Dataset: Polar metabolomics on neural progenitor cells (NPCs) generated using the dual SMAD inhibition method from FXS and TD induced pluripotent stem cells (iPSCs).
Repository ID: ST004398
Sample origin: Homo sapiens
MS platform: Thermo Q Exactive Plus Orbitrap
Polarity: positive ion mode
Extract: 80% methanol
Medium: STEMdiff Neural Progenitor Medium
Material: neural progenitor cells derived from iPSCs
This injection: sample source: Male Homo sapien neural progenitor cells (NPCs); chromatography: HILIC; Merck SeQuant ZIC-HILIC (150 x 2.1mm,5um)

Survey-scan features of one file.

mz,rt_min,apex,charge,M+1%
167.118,5.06,5.3e4,-,-
228.123,5.06,5.0e4,-,-
322.106,5.06,4.5e4,-,-
184.133,5.06,3.8e4,-,-
114.055,5.09,6.5e5,1,6
141.051,5.09,9.9e4,-,-
96.056,5.09,5.1e4,-,-
106.087,5.09,4.4e4,-,-
164.038,5.11,6.8e5,-,-
308.091,5.11,5.1e4,-,-
106.052,5.11,4.8e4,-,-
107.071,5.11,3.4e4,-,-
146.027,5.14,5.8e5,1,7
100.022,5.14,2.1e5,-,-
157.097,5.14,7.8e4,-,-
218.936,5.14,5.0e4,-,-
193.108,5.14,4.9e4,-,-
226.123,5.14,4.9e4,-,-
161.082,5.14,4.6e4,-,-
191.093,5.14,4.0e4,-,-
316.954,5.16,7.0e4,-,-
408.272,5.16,5.7e4,-,-
135.080,5.16,5.4e4,-,-
212.104,5.16,4.6e4,-,-
298.114,5.16,4.4e4,-,-
377.229,5.16,4.2e4,-,-
263.168,5.16,3.2e4,-,-
129.102,5.18,5.0e5,-,-
284.197,5.18,1.9e5,-,-
217.154,5.18,1.5e5,-,-
102.055,5.18,1.4e5,-,-
148.060,5.18,1.2e5,-,-
192.024,5.18,1.0e5,-,-
97.992,5.18,7.0e4,-,-
114.128,5.18,6.7e4,-,-
113.060,5.18,4.3e4,-,-
278.202,5.18,4.1e4,-,-
203.103,5.21,1.2e5,-,-
260.124,5.21,9.7e4,-,-
353.209,5.21,7.9e4,-,-
232.075,5.21,6.4e4,-,-
176.092,5.21,5.2e4,-,-
85.040,5.21,4.7e4,-,-
234.149,5.21,3.8e4,-,-
216.058,5.23,1.5e5,-,-
348.174,5.23,7.9e4,-,-
142.948,5.23,6.4e4,-,-
208.002,5.23,6.1e4,-,-
193.064,5.23,5.5e4,-,-
262.165,5.26,2.5e5,-,-
162.022,5.26,1.3e5,-,-
236.124,5.26,1.1e5,-,-
235.090,5.26,8.4e4,-,-
160.116,5.26,8.0e4,-,-
326.192,5.26,7.9e4,-,-
175.119,5.26,7.0e4,-,-
236.149,5.26,6.3e4,-,-
258.108,5.26,5.0e4,-,-
514.249,5.26,5.0e4,-,-
176.066,5.28,5.4e5,-,-
253.085,5.28,3.0e5,-,-
302.123,5.28,1.4e5,-,-
157.134,5.28,1.2e5,-,-
370.233,5.28,1.2e5,-,-
235.080,5.28,9.6e4,-,-
221.092,5.28,9.3e4,-,-
201.123,5.28,8.2e4,-,-
87.094,5.28,6.1e4,-,-
275.067,5.28,6.1e4,-,-
277.180,5.28,5.8e4,-,-
150.103,5.28,5.7e4,-,-
735.572,5.28,5.2e4,-,-
270.103,5.28,4.4e4,-,-
199.108,5.28,3.8e4,-,-
105.034,5.28,3.6e4,-,-
146.165,5.30,4.1e5,-,-
122.081,5.30,4.0e5,-,-
190.107,5.30,3.1e5,-,-
115.123,5.30,2.3e5,-,-
257.057,5.30,2.1e5,-,-
210.079,5.30,1.4e5,-,-
173.128,5.33,3.1e5,1,14
129.139,5.33,2.6e5,-,-
168.077,5.33,2.3e5,-,-
112.112,5.33,8.3e4,-,-
107.967,5.33,7.7e4,-,-
94.046,5.33,5.6e4,-,-
153.102,5.33,5.5e4,-,-
162.998,5.33,5.5e4,-,-
236.073,5.33,5.3e4,-,-
158.081,5.35,1.6e5,-,-
98.097,5.35,1.1e5,-,-
125.038,5.35,9.0e4,-,-
312.111,5.35,8.8e4,-,-
273.030,5.35,7.5e4,-,-
173.165,5.35,6.3e4,-,-
164.115,5.35,5.5e4,-,-
154.990,5.35,4.7e4,-,-
263.084,5.37,4.2e5,-,-
278.065,5.37,3.0e5,-,-
299.044,5.37,1.9e5,-,-
124.041,5.37,9.3e4,-,-
135.067,5.37,5.8e4,-,-
302.114,5.40,5.1e5,-,-
202.071,5.40,3.5e5,-,-
521.170,5.40,2.8e5,-,-
479.178,5.40,2.3e5,-,-
84.045,5.42,6.8e5,-,-
204.133,5.42,2.8e5,-,-
409.211,5.42,2.5e5,-,-
451.197,5.42,1.9e5,-,-
76.076,5.42,1.6e5,-,-
501.181,5.44,5.4e5,-,-
184.060,5.44,5.4e5,-,-
74.061,5.44,4.5e5,-,-
194.085,5.44,2.7e5,-,-
740.284,5.44,2.3e5,-,-
473.174,5.47,2.9e5,-,-
81.920,5.47,2.3e5,-,-
85.029,5.49,6.2e5,-,-
436.186,5.49,5.3e5,-,-
753.256,5.49,3.5e5,-,-
75.100,5.49,2.5e5,-,-
239.171,5.52,3.4e5,-,-
199.084,5.52,2.9e5,-,-
205.121,5.52,2.6e5,-,-
79.477,5.54,4.4e5,-,-
115.076,5.54,2.3e5,-,-
81.976,5.54,1.9e5,-,-
221.095,5.56,4.8e5,-,-
74.061,5.59,5.2e5,-,-
242.098,5.59,4.9e5,-,-
187.126,5.59,3.5e5,-,-
481.195,5.59,3.4e5,-,-
81.976,5.61,2.6e5,-,-
163.133,5.61,2.2e5,-,-
70.065,5.63,2.6e5,-,-
477.149,5.66,3.8e5,-,-
147.113,5.66,3.0e5,-,-
286.159,5.68,5.8e5,-,-
727.286,5.68,3.6e5,-,-
740.285,5.68,3.6e5,-,-
81.920,5.68,2.0e5,-,-
389.160,5.70,4.4e5,-,-
174.128,5.73,3.5e5,-,-
133.101,5.73,2.2e5,-,-
726.288,5.75,6.0e5,-,-
120.081,5.75,2.4e5,-,-
172.133,5.75,2.4e5,-,-
189.074,5.77,3.2e5,-,-
194.085,5.77,2.8e5,-,-
280.139,5.77,2.7e5,-,-
488.189,5.77,2.6e5,-,-
390.153,5.77,2.0e5,-,-
460.215,5.77,1.5e5,-,-
753.254,5.80,3.3e5,-,-
144.102,5.80,3.2e5,-,-
102.055,5.80,3.2e5,-,-
172.112,5.80,1.7e5,-,-
76.040,5.80,1.2e5,-,-
74.061,5.82,4.8e5,-,-
759.267,5.82,4.7e5,-,-
171.076,5.82,2.0e5,-,-
163.075,5.82,1.4e5,-,-
220.118,5.82,1.3e5,-,-
200.143,5.82,1.0e5,-,-
452.190,5.82,7.7e4,-,-
175.090,5.82,7.5e4,-,-
176.038,5.84,5.5e5,-,-
172.060,5.84,3.5e5,-,-
710.274,5.84,2.1e5,-,-
100.040,5.84,1.7e5,-,-
360.180,5.84,1.6e5,-,-
163.098,5.84,1.4e5,-,-
781.248,5.84,1.2e5,-,-
180.102,5.84,9.0e4,-,-
245.136,5.87,5.5e5,-,-
163.112,5.87,4.2e5,-,-
521.170,5.87,3.9e5,-,-
215.154,5.87,3.7e5,-,-
129.139,5.87,2.7e5,-,-
169.134,5.87,2.3e5,-,-
155.154,5.87,2.1e5,-,-
158.027,5.87,1.7e5,-,-
141.066,5.87,1.4e5,-,-
175.098,5.87,1.3e5,-,-
146.060,5.87,1.3e5,-,-
289.162,5.87,1.2e5,-,-
75.056,5.87,1.1e5,-,-
155.118,5.87,1.1e5,-,-
315.272,5.87,1.0e5,-,-
167.081,5.87,1.0e5,-,-
120.102,5.87,7.3e4,-,-
154.086,5.87,5.8e4,-,-
302.114,5.89,6.2e5,-,-
601.334,5.89,1.7e5,1,37
211.069,5.89,1.7e5,-,-
123.067,5.89,1.0e5,-,-
170.118,5.89,7.0e4,-,-
186.008,5.89,6.9e4,-,-
165.077,5.89,5.0e4,-,-
143.082,5.91,1.2e5,-,-
180.138,5.91,6.9e4,-,-
324.096,5.91,6.8e4,-,-
105.045,5.91,5.7e4,-,-
190.050,5.91,5.4e4,-,-
267.173,5.91,5.3e4,-,-
165.091,5.91,5.0e4,-,-
104.107,5.94,5.0e5,-,-
240.180,5.94,4.8e5,-,-
146.980,5.94,4.6e5,-,-
95.061,5.94,4.3e5,-,-
109.076,5.94,3.4e5,-,-
472.176,5.94,2.4e5,-,-
299.043,5.94,2.2e5,-,-
532.439,5.94,1.1e5,-,-
354.078,5.94,1.0e5,-,-
202.108,5.94,9.4e4,-,-
192.050,5.94,8.8e4,-,-
286.237,5.94,6.1e4,-,-
452.104,5.94,5.1e4,-,-
161.092,5.94,4.7e4,-,-
365.207,5.94,4.6e4,-,-
368.425,5.94,3.9e4,-,-
139.050,5.96,5.0e5,-,-
379.238,5.96,4.9e5,-,-
106.050,5.96,4.4e5,-,-
119.086,5.96,2.9e5,-,-
192.024,5.96,2.2e5,-,-
407.269,5.96,2.2e5,1,33
311.164,5.96,2.0e5,-,-
301.171,5.96,9.2e4,-,-
250.140,5.96,7.6e4,-,-
158.118,5.96,6.8e4,-,-
102.067,5.96,6.0e4,-,-
187.071,5.96,4.4e4,-,-
150.027,5.96,4.4e4,-,-
205.082,5.99,3.3e5,-,-
482.192,5.99,1.1e5,-,-
323.062,5.99,1.0e5,-,-
284.073,5.99,9.1e4,-,-
128.082,5.99,6.6e4,-,-
253.129,5.99,6.2e4,-,-
515.413,5.99,5.4e4,-,-
244.093,6.01,2.5e5,-,-
227.064,6.01,2.4e5,-,-
222.097,6.01,2.0e5,-,-
269.099,6.01,1.5e5,-,-
121.076,6.01,9.5e4,-,-
188.055,6.01,9.3e4,-,-
471.206,6.01,8.3e4,-,-
448.290,6.01,8.1e4,-,-
301.068,6.01,7.5e4,-,-
194.102,6.01,7.5e4,-,-
137.107,6.01,7.3e4,-,-
226.123,6.01,5.8e4,-,-
93.041,6.01,5.5e4,-,-
143.040,6.01,4.7e4,-,-
322.187,6.01,3.9e4,-,-
146.154,6.01,3.8e4,-,-
112.051,6.03,4.8e5,-,-
251.070,6.03,1.1e5,-,-
96.045,6.03,1.1e5,-,-
267.155,6.03,9.1e4,-,-
234.185,6.03,8.4e4,-,-
259.190,6.03,6.6e4,-,-
130.032,6.03,4.3e4,-,-
266.074,6.06,1.1e5,-,-
153.066,6.06,5.4e4,-,-
150.066,6.06,4.2e4,-,-
416.373,6.08,6.2e4,-,-
193.108,6.08,5.4e4,-,-
278.202,6.08,4.3e4,-,-
168.123,6.08,3.9e4,-,-
215.094,6.08,3.8e4,-,-
211.133,6.08,3.8e4,-,-
157.061,6.11,4.2e5,-,-
113.071,6.11,2.1e5,-,-
198.112,6.11,5.3e4,-,-
96.056,6.11,5.3e4,-,-
159.149,6.11,4.5e4,-,-
124.041,6.13,1.1e5,-,-
173.165,6.13,5.7e4,-,-
294.181,6.13,5.1e4,-,-
120.972,6.13,4.4e4,-,-
187.144,6.13,4.1e4,-,-
220.133,6.15,1.5e5,-,-
166.098,6.15,7.5e4,-,-
186.008,6.15,4.6e4,-,-
322.910,6.15,4.2e4,-,-
190.107,6.18,2.4e5,-,-
115.087,6.18,2.0e5,-,-
216.030,6.18,1.6e5,-,-
223.154,6.18,1.2e5,-,-
149.071,6.18,7.9e4,-,-
261.110,6.18,5.5e4,-,-
327.166,6.18,5.1e4,-,-
133.076,6.18,4.9e4,-,-
120.056,6.18,4.5e4,-,-
252.144,6.18,4.4e4,-,-
315.172,6.18,4.3e4,-,-
142.098,6.18,4.0e4,-,-
152.057,6.20,5.4e5,-,-
144.927,6.20,1.6e5,-,-
141.051,6.20,1.3e5,-,-
174.039,6.20,1.0e5,-,-
154.975,6.20,7.2e4,-,-
227.114,6.20,6.0e4,-,-
136.112,6.22,6.5e4,-,-
150.077,6.22,4.9e4,-,-
128.954,6.25,5.8e5,-,-
187.108,6.25,5.1e5,1,11
282.119,6.25,4.7e5,1,16
302.123,6.25,2.8e5,-,-
172.169,6.25,9.3e4,-,-
122.007,6.25,8.4e4,-,-
154.990,6.25,5.6e4,-,-
184.073,6.25,5.5e4,-,-
170.081,6.25,4.9e4,-,-
142.159,6.25,3.9e4,-,-
146.027,6.27,1.8e5,-,-
284.197,6.27,1.6e5,-,-
103.087,6.27,8.6e4,-,-
168.066,6.27,8.1e4,-,-
383.217,6.27,5.5e4,-,-
396.916,6.27,5.3e4,-,-
89.060,6.27,5.3e4,-,-
226.180,6.27,3.4e4,-,-
138.055,6.30,2.4e5,-,-
120.066,6.30,1.2e5,-,-
282.083,6.30,8.2e4,-,-
87.056,6.30,8.0e4,-,-
245.082,6.30,7.1e4,-,-
313.176,6.30,6.3e4,-,-
244.098,6.30,5.0e4,-,-
151.087,6.30,4.9e4,-,-
99.067,6.30,4.0e4,-,-
122.071,6.32,4.3e5,1,11
133.101,6.32,1.3e5,-,-
303.127,6.32,4.4e4,-,-
168.138,6.32,4.2e4,-,-
174.998,6.34,2.6e5,-,-
172.116,6.34,2.6e5,-,-
186.076,6.34,2.5e5,-,-
161.096,6.34,1.9e5,-,-
229.118,6.34,1.6e5,-,-
257.074,6.34,1.3e5,-,-
514.250,6.34,1.0e5,-,-
178.036,6.34,9.6e4,-,-
212.106,6.34,7.6e4,-,-
628.374,6.34,7.5e4,-,-
128.047,6.34,6.6e4,-,-
101.060,6.34,6.4e4,-,-
172.146,6.34,5.6e4,-,-
238.074,6.34,5.5e4,-,-
100.022,6.34,5.4e4,-,-
170.129,6.34,4.4e4,-,-
171.157,6.34,4.2e4,-,-
196.980,6.34,3.9e4,-,-
357.177,6.34,3.7e4,-,-
130.086,6.37,5.2e5,1,9
204.087,6.37,5.1e5,-,-
129.102,6.37,3.0e5,-,-
339.264,6.37,1.8e5,-,-
175.071,6.37,1.8e5,-,-
118.082,6.37,1.4e5,-,-
398.233,6.37,1.4e5,-,-
190.120,6.37,1.4e5,-,-
260.053,6.37,8.6e4,-,-
268.211,6.37,7.9e4,-,-
82.014,6.37,6.0e4,-,-
225.196,6.37,5.9e4,-,-
159.100,6.37,5.7e4,-,-
118.098,6.37,5.7e4,-,-
201.123,6.37,5.4e4,-,-
220.925,6.37,5.4e4,-,-
111.044,6.37,5.0e4,-,-
215.094,6.37,4.5e4,-,-
174.112,6.37,3.9e4,-,-
356.185,6.39,1.6e5,-,-
197.053,6.39,1.0e5,-,-
196.064,6.39,9.6e4,-,-
160.116,6.39,8.9e4,-,-
260.197,6.39,8.7e4,-,-
544.457,6.39,7.4e4,-,-
149.096,6.39,6.3e4,-,-
234.097,6.39,5.5e4,-,-
203.139,6.39,5.1e4,-,-
166.072,6.42,6.0e5,-,-
122.081,6.42,4.1e5,-,-
217.118,6.42,2.9e5,-,-
288.203,6.42,2.5e5,1,18
126.055,6.42,1.9e5,-,-
221.075,6.42,1.7e5,-,-
341.095,6.42,1.4e5,-,-
298.161,6.42,1.2e5,-,-
188.054,6.42,1.0e5,-,-
320.143,6.42,9.3e4,-,-
172.097,6.42,8.4e4,-,-
158.081,6.42,8.2e4,-,-
